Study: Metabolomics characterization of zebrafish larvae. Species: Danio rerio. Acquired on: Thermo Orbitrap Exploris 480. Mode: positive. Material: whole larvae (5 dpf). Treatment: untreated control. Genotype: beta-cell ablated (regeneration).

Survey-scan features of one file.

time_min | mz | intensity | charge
7.48 | 224.128 | 1.3e5 | -
7.48 | 589.010 | 1.2e5 | -
7.48 | 586.018 | 1.1e5 | -
7.48 | 314.171 | 9.4e4 | -
7.48 | 360.080 | 8.5e4 | -
7.48 | 100.076 | 8.1e4 | -
7.48 | 152.049 | 8.0e4 | -
7.49 | 307.083 | 3.7e5 | -
7.49 | 183.061 | 3.6e5 | -
7.49 | 447.068 | 3.4e5 | -
7.49 | 71.024 | 2.0e5 | -
7.49 | 525.028 | 1.6e5 | -
7.49 | 350.085 | 1.5e5 | -
7.49 | 313.596 | 1.4e5 | -
7.49 | 586.976 | 1.1e5 | -
7.49 | 158.118 | 8.9e4 | -
7.49 | 294.181 | 8.2e4 | -
7.49 | 270.120 | 8.1e4 | -
7.49 | 143.036 | 8.1e4 | -
7.49 | 556.138 | 7.4e4 | -
7.50 | 246.091 | 6.6e5 | -
7.50 | 641.206 | 5.6e5 | -
7.50 | 625.181 | 4.8e5 | -
7.50 | 214.099 | 4.6e5 | -
7.50 | 271.104 | 4.2e5 | 1
7.50 | 142.035 | 3.8e5 | -
7.50 | 167.048 | 3.5e5 | -
7.50 | 640.204 | 3.0e5 | -
7.50 | 164.093 | 2.5e5 | -
7.50 | 636.200 | 1.7e5 | -
7.50 | 319.606 | 1.4e5 | -
7.50 | 653.225 | 1.3e5 | -
7.50 | 257.053 | 1.2e5 | -
7.50 | 669.080 | 1.1e5 | -
7.50 | 255.035 | 1.1e5 | -
7.50 | 480.018 | 9.5e4 | -
7.50 | 635.134 | 8.9e4 | -
7.50 | 376.146 | 8.5e4 | -
7.50 | 601.058 | 8.2e4 | -
7.50 | 602.170 | 7.7e4 | -
7.51 | 354.092 | 1.6e5 | -
7.51 | 251.028 | 8.5e4 | -
7.52 | 140.002 | 7.2e5 | -
7.52 | 93.059 | 5.6e5 | -
7.52 | 249.156 | 3.0e5 | -
7.52 | 888.533 | 2.9e5 | -
7.52 | 349.135 | 1.3e5 | -
7.52 | 334.092 | 1.2e5 | -
7.52 | 93.065 | 1.2e5 | -
7.52 | 597.051 | 1.1e5 | -
7.52 | 744.229 | 9.5e4 | -
7.52 | 770.279 | 9.2e4 | -
7.52 | 307.585 | 8.1e4 | -
7.54 | 495.999 | 6.6e5 | -
7.54 | 888.378 | 5.4e5 | -
7.54 | 887.839 | 5.3e5 | -
7.54 | 335.095 | 4.9e5 | -
7.54 | 639.073 | 3.5e5 | 1
7.54 | 887.763 | 3.2e5 | -
7.54 | 352.122 | 3.1e5 | -
7.54 | 199.039 | 1.3e5 | -
7.54 | 230.045 | 1.3e5 | -
7.54 | 574.024 | 1.3e5 | -
7.54 | 482.149 | 1.0e5 | -
7.54 | 168.109 | 9.0e4 | -
7.54 | 589.055 | 8.2e4 | -
7.54 | 558.996 | 7.8e4 | -
7.54 | 185.059 | 7.6e4 | -
7.55 | 168.103 | 5.7e5 | -
7.55 | 888.456 | 5.3e5 | -
7.55 | 513.027 | 4.8e5 | -
7.55 | 154.059 | 4.7e5 | -
7.55 | 170.033 | 4.5e5 | -
7.55 | 367.150 | 3.8e5 | -
7.55 | 124.024 | 2.9e5 | -
7.55 | 888.610 | 2.5e5 | -
7.55 | 163.110 | 2.4e5 | -
7.55 | 191.066 | 2.2e5 | -
7.55 | 578.031 | 2.2e5 | -
7.55 | 214.067 | 2.2e5 | -
7.55 | 547.972 | 1.5e5 | -
7.55 | 494.996 | 1.4e5 | -
7.55 | 506.944 | 1.3e5 | -
7.55 | 512.024 | 1.1e5 | -
7.55 | 159.113 | 1.1e5 | -
7.55 | 167.100 | 9.4e4 | -
7.55 | 264.143 | 9.1e4 | -
7.55 | 136.048 | 8.7e4 | -
7.55 | 184.094 | 7.9e4 | -
7.55 | 616.046 | 7.7e4 | -
7.56 | 158.012 | 2.4e5 | -
7.56 | 200.068 | 1.0e5 | -
7.56 | 197.090 | 8.2e4 | -
7.56 | 112.076 | 7.7e4 | -
7.57 | 118.123 | 2.0e5 | -
7.57 | 376.183 | 1.5e5 | -
7.57 | 886.991 | 1.4e5 | -
7.57 | 200.023 | 1.1e5 | -
7.57 | 886.837 | 1.1e5 | -
7.58 | 374.129 | 8.8e4 | -
7.58 | 505.004 | 8.5e4 | -
7.59 | 496.015 | 3.8e5 | -
7.59 | 323.075 | 2.5e5 | -
7.59 | 144.102 | 2.4e5 | -
7.59 | 233.132 | 1.8e5 | -
7.59 | 217.118 | 1.5e5 | -
7.59 | 156.042 | 1.0e5 | -
7.59 | 495.011 | 9.9e4 | -
7.59 | 199.108 | 8.9e4 | -
7.60 | 197.129 | 5.4e5 | -
7.60 | 246.111 | 5.3e5 | -
7.60 | 283.046 | 3.4e5 | -
7.60 | 118.061 | 3.1e5 | -
7.60 | 515.329 | 3.0e5 | -
7.60 | 488.235 | 2.6e5 | 1
7.60 | 649.023 | 1.8e5 | -
7.60 | 164.008 | 1.6e5 | -
7.60 | 230.090 | 1.3e5 | -
7.60 | 199.001 | 1.1e5 | -
7.60 | 102.034 | 1.0e5 | -
7.60 | 243.109 | 8.7e4 | -
7.60 | 618.983 | 7.6e4 | -
7.61 | 173.128 | 7.4e5 | 1
7.61 | 539.017 | 3.9e5 | -
7.61 | 291.130 | 3.7e5 | -
7.61 | 237.012 | 1.5e5 | -
7.61 | 534.173 | 1.3e5 | -
7.61 | 514.326 | 1.2e5 | -
7.61 | 200.116 | 8.3e4 | -
7.61 | 514.299 | 7.5e4 | -
7.63 | 102.055 | 7.3e5 | -
7.63 | 74.060 | 6.1e5 | -
7.63 | 228.143 | 4.9e5 | 1
7.63 | 79.043 | 4.2e5 | -
7.63 | 187.108 | 2.0e5 | -
7.63 | 389.180 | 1.9e5 | -
7.63 | 78.067 | 1.1e5 | -
7.63 | 227.139 | 1.1e5 | -
7.63 | 88.047 | 1.0e5 | -
7.63 | 538.015 | 9.8e4 | -
7.63 | 202.056 | 8.6e4 | -
7.63 | 124.073 | 8.0e4 | -
7.63 | 155.154 | 7.8e4 | -
7.64 | 109.081 | 6.9e5 | -
7.64 | 332.145 | 2.4e5 | -
7.64 | 231.170 | 2.4e5 | -
7.64 | 391.183 | 1.7e5 | -
7.64 | 152.071 | 1.7e5 | -
7.64 | 91.070 | 9.9e4 | -
7.64 | 122.097 | 8.3e4 | -
7.64 | 425.044 | 8.2e4 | -
7.64 | 105.068 | 8.1e4 | -
7.65 | 84.044 | 3.0e5 | -
7.65 | 454.135 | 2.0e5 | -
7.65 | 385.220 | 1.2e5 | -
7.65 | 459.146 | 8.2e4 | -
7.65 | 129.066 | 7.8e4 | -
7.66 | 296.066 | 6.6e5 | -
7.66 | 166.115 | 4.7e5 | -
7.66 | 515.213 | 4.6e5 | -
7.66 | 181.106 | 4.5e5 | -
7.66 | 147.067 | 2.2e5 | -
7.66 | 183.128 | 1.7e5 | -
7.66 | 296.091 | 1.2e5 | -
7.66 | 207.053 | 7.6e4 | -
7.67 | 520.157 | 6.4e5 | 1
7.67 | 252.144 | 4.5e5 | 1
7.67 | 189.123 | 3.3e5 | -
7.67 | 166.102 | 3.2e5 | -
7.67 | 199.144 | 1.5e5 | -
7.67 | 217.155 | 1.5e5 | -
7.67 | 261.102 | 1.4e5 | -
7.67 | 177.087 | 1.4e5 | -
7.67 | 125.000 | 1.0e5 | -
7.67 | 270.110 | 9.8e4 | -
7.67 | 180.103 | 8.4e4 | -
7.67 | 138.079 | 8.1e4 | -
7.67 | 218.114 | 7.2e4 | -
7.68 | 101.071 | 7.4e5 | -
7.68 | 176.128 | 4.5e5 | -
7.68 | 191.147 | 4.2e5 | -
7.68 | 304.162 | 2.0e5 | -
7.68 | 305.135 | 1.6e5 | -
7.68 | 377.167 | 1.6e5 | -
7.68 | 654.072 | 1.5e5 | -
7.68 | 267.023 | 1.2e5 | -
7.68 | 507.133 | 1.1e5 | -
7.68 | 519.155 | 1.0e5 | -
7.68 | 366.145 | 7.8e4 | -
7.69 | 441.176 | 4.0e5 | -
7.69 | 89.055 | 1.6e5 | -
7.69 | 171.076 | 1.2e5 | -
7.70 | 148.074 | 7.7e5 | 1
7.70 | 76.076 | 3.7e5 | -
7.70 | 375.224 | 2.7e5 | 1
7.70 | 185.032 | 2.6e5 | -
7.70 | 410.221 | 2.3e5 | -
7.70 | 226.050 | 2.0e5 | -
7.70 | 315.115 | 1.8e5 | 1
7.70 | 135.060 | 1.7e5 | -
